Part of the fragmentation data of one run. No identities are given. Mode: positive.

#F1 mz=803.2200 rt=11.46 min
m/z;Intensity
409.2692;7
447.2894;5
467.3104;6
496.3291;6
525.3491;4
554.8765;5
583.8862;4
679.4603;4
795.5356;5
803.2207;100

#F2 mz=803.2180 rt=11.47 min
m/z;Intensity
409.2625;8
438.2889;6
447.2962;4
467.3106;4
496.3257;4
554.3730;4
583.3926;5
679.4611;5
795.5535;5
803.2202;100

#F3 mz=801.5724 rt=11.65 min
m/z;Intensity
262.2535;74
380.2483;90
409.2685;100
438.2910;73
447.2915;61
467.3081;86
496.3266;94
525.3480;79
554.3724;72
583.3882;61

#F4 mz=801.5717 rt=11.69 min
m/z;Intensity
380.2478;57
389.2531;64
409.7641;51
438.2892;100
467.3119;54
525.3472;75
583.3950;48
737.4977;52
795.5422;69
799.4614;46

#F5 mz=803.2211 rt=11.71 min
m/z;Intensity
380.2452;4
409.2645;5
438.2879;6
467.3073;4
467.8147;3
496.3223;4
525.3489;4
583.3925;4
737.5018;3
803.2200;100

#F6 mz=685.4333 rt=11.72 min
m/z;Intensity
685.4360;100

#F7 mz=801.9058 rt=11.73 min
m/z;Intensity
175.1311;42
380.2464;75
409.2629;83
438.2831;96
447.2920;56
467.3107;100
496.3265;67
525.3501;47
554.3661;49
679.4607;63

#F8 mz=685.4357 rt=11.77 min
m/z;Intensity
685.4355;100

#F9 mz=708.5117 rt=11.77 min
m/z;Intensity
439.2027;13
495.2658;75
496.2694;23
551.3283;96
552.3316;35
607.3904;100
608.3953;48
663.4536;94
664.4574;42
665.4609;9

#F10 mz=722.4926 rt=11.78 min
m/z;Intensity
495.2652;25
496.2686;7
551.3289;31
552.3326;12
607.3910;28
608.3956;14
663.4533;22
664.4568;11
685.4355;100
686.4380;31

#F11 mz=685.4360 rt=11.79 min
m/z;Intensity
685.4356;100

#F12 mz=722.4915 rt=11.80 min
m/z;Intensity
495.2659;26
496.2701;9
551.3289;30
552.3323;11
607.3911;29
608.3945;11
663.4529;19
664.4584;9
685.4352;100
686.4384;28

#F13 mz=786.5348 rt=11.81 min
m/z;Intensity
122.0950;8
123.0924;18
124.0866;100
125.0832;25
128.1076;12
495.2616;10
551.3273;16
552.3329;7
607.3936;20
663.4537;14

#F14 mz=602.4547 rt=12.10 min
m/z;Intensity
188.1052;4
204.1004;17
323.1536;10
348.1566;8
355.1410;5
377.2127;3
474.2931;6
475.3076;4
516.3513;6
602.4562;100

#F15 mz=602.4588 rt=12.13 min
m/z;Intensity
204.1009;11
323.1541;6
348.1594;9
355.1380;5
376.1913;4
404.2212;3
446.2681;5
474.2999;5
516.3516;4
602.4562;100

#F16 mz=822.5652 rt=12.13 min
m/z;Intensity
186.1217;3
438.2846;5
467.3100;3
496.3306;5
496.8222;5
505.3325;3
525.3529;5
525.8477;3
795.5458;3
822.5660;100

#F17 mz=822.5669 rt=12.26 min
m/z;Intensity
409.2697;3
409.7615;2
438.2860;3
467.3067;3
496.3253;3
496.8242;3
525.3494;3
554.3710;3
795.5535;2
822.5670;100

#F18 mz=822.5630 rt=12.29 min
m/z;Intensity
409.2668;5
438.2871;5
467.3082;5
467.8102;3
496.3257;4
525.3509;4
554.3707;5
554.8701;2
583.3919;5
822.5658;100

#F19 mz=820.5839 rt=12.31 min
m/z;Intensity
371.2416;57
409.2650;100
438.2891;80
438.7897;71
447.2924;63
467.3063;77
496.3300;90
496.8263;81
554.3646;84
583.3932;72

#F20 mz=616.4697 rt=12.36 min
m/z;Intensity
149.0983;9
204.1033;16
216.1395;23
217.1406;6
337.1671;8
338.1664;6
369.1546;8
418.2453;6
530.3643;7
616.4726;100

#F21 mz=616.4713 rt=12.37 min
m/z;Intensity
149.0962;10
204.1014;13
216.1350;14
336.1610;6
337.1655;9
362.1771;7
363.1796;5
390.2035;5
530.3525;6
616.4706;100

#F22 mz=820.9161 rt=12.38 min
m/z;Intensity
186.1221;67
409.2628;54
467.3107;68
467.8122;59
525.3528;100
525.8505;56
554.3722;84
554.8698;78
583.3967;58
737.4968;53

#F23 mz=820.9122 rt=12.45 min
m/z;Intensity
409.2676;100
438.2879;93
438.7926;59
467.3057;71
496.3249;89
505.3369;49
525.3545;83
554.3676;75
641.9397;42
737.4888;42

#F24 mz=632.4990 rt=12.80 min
m/z;Intensity
151.0751;14
201.1163;8
202.1213;13
216.1411;20
366.2111;6
616.4680;18
617.4724;16
630.4897;8
632.5051;100

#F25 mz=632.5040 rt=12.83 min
m/z;Intensity
151.0780;5
202.1200;11
216.1371;11
217.1414;7
366.2051;10
415.3574;5
576.4436;5
616.4706;27
617.4755;16
632.5059;100

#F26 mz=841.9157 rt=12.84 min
m/z;Intensity
380.2440;4
409.2629;3
467.3127;3
496.3195;3
525.3582;5
554.3723;3
554.8702;5
565.2437;7
822.2296;3
841.9113;100

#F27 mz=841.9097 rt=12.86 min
m/z;Intensity
371.2451;3
467.3117;4
496.3292;5
503.2453;3
525.3480;3
525.8476;3
554.3625;4
565.2439;6
583.8843;4
841.9114;100

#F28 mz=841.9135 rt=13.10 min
m/z;Intensity
438.2816;5
447.2938;3
467.3086;6
496.3332;6
525.3543;3
525.8514;2
583.3929;4
583.8950;3
641.9326;3
841.9123;100

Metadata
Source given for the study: food metagenome
Acquired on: maXis
Method: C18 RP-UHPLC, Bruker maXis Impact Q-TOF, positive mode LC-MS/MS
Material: food and beverage
Extract: ethanol
Study: Global Foodomics dataset 3500
Repository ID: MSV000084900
